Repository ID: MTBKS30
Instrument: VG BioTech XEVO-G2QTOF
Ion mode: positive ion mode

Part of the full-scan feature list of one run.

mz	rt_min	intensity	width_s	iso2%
112.002	0.74	9.6e1	5	-
68.982	0.74	9.3e1	4	-
110.010	0.75	5.5e2	4	-
287.055	4.09	1.3e4	4	-
450.115	4.09	1.3e3	4	-
527.192	5.04	2.2e2	3	-
511.196	5.29	2.9e2	5	-
494.186	5.30	1.2e2	2	-
509.175	5.44	2.0e2	5	-
483.198	5.84	1.9e2	7	-
484.190	5.84	6.1e1	10	-
511.196	7.70	9.5e2	4	-
142.123	11.48	1.3e2	6	-
